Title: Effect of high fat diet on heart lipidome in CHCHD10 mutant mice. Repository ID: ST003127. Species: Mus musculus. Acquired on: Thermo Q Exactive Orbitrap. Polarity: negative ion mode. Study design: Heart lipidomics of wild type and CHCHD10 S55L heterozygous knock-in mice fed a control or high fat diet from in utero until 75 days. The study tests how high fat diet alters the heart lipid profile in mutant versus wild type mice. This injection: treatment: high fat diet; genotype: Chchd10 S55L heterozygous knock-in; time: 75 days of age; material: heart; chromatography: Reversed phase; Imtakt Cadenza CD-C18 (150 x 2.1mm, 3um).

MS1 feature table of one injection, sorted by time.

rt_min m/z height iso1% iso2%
22.19 833.7004 1.7e5 70 21
22.19 688.6037 1.1e5 55 -
22.19 986.8206 8.8e4 80 -
22.19 379.1565 8.1e4 - -
22.19 834.6396 8.1e4 - -
22.19 654.6050 7.5e4 - -
22.21 698.6310 3.3e5 57 14
22.21 784.6230 2.2e5 62 -
22.21 1085.7815 8.9e4 86 -
22.21 966.7176 7.9e4 65 -
22.21 933.6931 6.4e4 - -
22.21 735.6281 6.0e4 - -
22.21 782.5121 6.0e4 - -
22.21 958.6752 5.8e4 - -
22.21 940.7988 5.4e4 - -
22.23 890.6867 3.7e5 63 19
22.23 916.7022 3.0e5 51 20
22.23 745.4635 2.6e5 41 61
22.23 807.6839 1.9e5 41 -
22.23 783.4388 1.8e5 39 40
22.23 758.6073 1.7e5 50 -
22.23 1494.9514 1.4e5 - -
22.23 932.7764 1.2e5 - -
22.23 1367.9024 1.1e5 93 -
22.23 1304.1958 9.9e4 73 52
22.23 907.6782 8.7e4 53 -
22.23 728.6443 6.3e4 - -
22.23 604.8902 5.2e4 - -
22.23 1278.1803 5.2e4 - -
22.23 918.7583 4.8e4 - -
22.25 780.5828 2.3e5 59 19
22.25 781.4408 1.6e5 66 -
22.25 765.5219 1.5e5 - -
22.25 718.6387 1.2e5 39 -
22.25 755.4930 7.9e4 - -
22.25 407.1877 5.9e4 - -
22.25 870.7054 5.8e4 - -
22.25 718.5769 5.4e4 - -
22.27 734.5925 5.2e5 49 13
22.27 1543.9651 4.6e5 91 -
22.27 1566.9594 1.6e5 41 -
22.27 624.5940 8.7e4 45 -
22.27 748.4018 6.7e4 - -
22.27 650.6108 6.3e4 - -
22.27 761.5261 6.2e4 56 -
22.29 887.7241 3.6e5 67 18
22.29 1004.7702 2.2e5 79 -
22.29 786.6353 1.5e5 64 14
22.29 666.5585 1.1e5 - -
22.29 904.7130 9.2e4 58 -
22.29 885.5513 6.4e4 - -
22.29 955.7106 5.7e4 - -
22.31 1030.7856 1.9e5 65 -
22.31 494.1064 1.1e5 27 -
22.33 1393.9183 1.8e5 84 -
22.33 248.9220 6.6e4 - -
22.35 1419.9343 2.3e5 84 -
22.37 980.7705 1.4e5 65 20
22.37 1006.7831 1.1e5 66 -
22.37 1552.9093 1.1e5 94 58
22.37 1061.7786 8.2e4 63 -
22.39 1467.9305 5.0e5 81 -
22.39 1530.9266 1.1e5 84 -
22.39 713.6285 5.5e4 - -
22.39 1491.9292 4.8e4 84 -
22.41 828.6501 2.7e5 55 15
22.41 738.6630 8.4e4 39 -
22.41 755.6535 6.3e4 38 -
22.43 695.6391 5.5e5 24 -
22.43 1011.7647 4.5e5 94 52
22.43 985.7487 2.0e5 65 26
22.43 747.4803 8.2e4 108 -
22.43 696.6067 8.0e4 - -
22.43 377.2732 7.0e4 - -
22.43 789.7708 5.1e4 - -
22.45 706.6359 5.1e5 47 13
22.45 723.6264 2.4e5 44 -
22.45 1580.9392 1.7e5 85 49
22.45 1533.9286 1.3e5 84 72
22.45 1585.9356 1.1e5 97 50
22.45 1105.7667 5.9e4 69 -
22.47 712.6479 5.8e5 47 12
22.47 669.6242 5.2e5 21 -
22.47 685.6111 4.5e5 - -
22.47 729.6369 3.1e5 53 15
22.47 658.5941 9.9e4 46 31
22.47 702.6183 8.4e4 58 39
22.47 687.6142 5.1e4 - -
22.49 748.6075 2.4e5 53 -
22.49 960.8064 1.5e5 63 33
22.49 1433.9483 1.3e5 93 54
22.49 794.5983 8.1e4 - -
22.51 1545.9778 3.3e5 90 50
22.51 634.6122 2.0e5 60 16
22.51 946.7913 1.6e5 80 28
22.51 974.8227 1.1e5 66 -
22.51 988.7749 1.0e5 75 -
22.51 763.6034 6.9e4 59 -
22.51 1370.9218 6.5e4 - -
22.51 1015.7922 6.2e4 - -
22.51 1579.9184 5.6e4 - -
22.53 1056.8016 2.5e5 69 28
22.53 1443.9307 2.1e5 80 -
22.53 1128.8124 5.4e4 - -
22.53 1087.7961 5.3e4 86 -
22.55 1398.9393 1.4e5 - -
22.55 875.8442 6.6e4 - -
22.55 1537.9276 6.1e4 95 -
22.57 779.5990 2.2e5 79 31
22.57 759.7600 1.3e5 72 -
22.57 453.2874 1.3e5 - -
22.57 735.9804 6.9e4 - -
22.57 664.6245 6.4e4 - -
22.59 581.5268 1.0e5 - -
22.59 1531.9183 9.2e4 - -
22.61 362.2452 4.5e5 - -
22.61 361.9944 4.3e5 48 -
22.61 1447.7206 3.9e5 97 -
22.61 665.6201 2.1e5 - -
22.61 1485.9093 1.8e5 92 76
22.61 362.1200 1.3e5 - -
22.61 481.3321 1.1e5 23 -
22.61 1450.2645 1.1e5 - -
22.61 1475.4199 9.1e4 - -
22.61 474.2857 7.0e4 - -
22.61 362.3704 6.6e4 - -
22.63 1105.1901 3.6e5 146 -
22.63 1450.2129 2.0e5 - -
22.63 1448.2591 1.7e5 - -
22.63 1546.8771 1.5e5 73 53
22.63 1450.4355 1.5e5 - -
22.63 1447.5563 1.4e5 - -
22.63 233.1546 1.0e5 17 -
22.63 1404.9053 7.8e4 - -
22.63 361.8726 6.6e4 - -
22.65 1390.8815 8.2e4 - -
22.66 1365.9761 5.3e5 - -
22.66 1032.8018 1.9e5 57 -
22.66 736.4870 1.8e5 119 -
22.66 1432.9371 1.0e5 - -
22.66 1561.9327 6.9e4 - -
22.68 720.6519 1.8e5 66 -
22.68 1447.5116 9.7e4 - -
22.68 748.4862 9.0e4 101 -
22.70 695.9953 1.6e5 - -
22.70 459.3269 9.5e4 - -
22.70 726.6613 8.6e4 - -
22.70 918.7154 8.4e4 - -
22.70 407.2817 7.7e4 - -
22.70 1048.7998 5.8e4 89 -
22.72 1435.9681 5.7e5 83 -
22.72 690.0051 2.2e5 - -
22.72 683.6386 1.9e5 - -
22.72 1532.9373 1.2e5 - -
22.72 831.8167 1.1e5 42 -
22.72 974.8206 9.6e4 57 -
22.72 756.6718 8.2e4 - -
22.72 1547.9886 7.3e4 98 -
22.72 368.4981 4.9e4 - -
22.72 1537.9290 4.8e4 106 -
22.74 684.6069 5.9e5 53 35
22.74 648.6268 3.6e5 39 -
22.74 678.6406 1.5e5 43 -
22.74 849.4694 1.3e5 58 -
22.74 1008.8012 1.3e5 60 -
22.74 960.8053 8.9e4 - -
22.74 695.4660 7.8e4 - -
22.74 1438.9750 7.6e4 - -
22.74 776.4341 6.3e4 - -
22.76 1039.7956 4.7e5 82 34
22.76 1461.9783 2.0e5 93 50
22.76 652.6252 1.8e5 46 -
22.76 683.5947 9.2e4 - -
22.76 762.6230 9.1e4 - -
22.76 696.9928 8.5e4 - -
22.76 854.5915 8.3e4 - -
22.76 1058.8160 7.1e4 75 -
22.76 885.5504 5.2e4 - -
22.76 791.5421 5.0e4 - -
22.78 1013.7797 2.5e5 64 32
22.80 379.2690 3.4e5 - -
22.80 689.0056 1.0e5 - -
22.80 1488.9328 6.9e4 81 -
22.80 1551.0079 5.0e4 - -
22.80 845.8329 5.0e4 - -
22.82 1451.1319 2.8e5 - -
22.82 1450.8341 2.8e5 154 -
22.82 1455.9756 2.1e5 84 -
22.82 1449.7354 2.0e5 - -
22.82 362.7493 1.9e5 - -
22.82 1451.8336 1.4e5 172 -
22.82 1448.5405 7.7e4 - -
22.82 1550.9067 5.9e4 - -
22.82 362.6228 5.8e4 - -
22.84 724.9882 5.8e5 64 -
22.84 1481.9785 1.3e5 72 -
22.84 1449.5712 7.6e4 - -
22.84 1016.8031 6.7e4 - -
22.84 1420.9410 6.4e4 - -
22.84 821.5649 5.5e4 - -
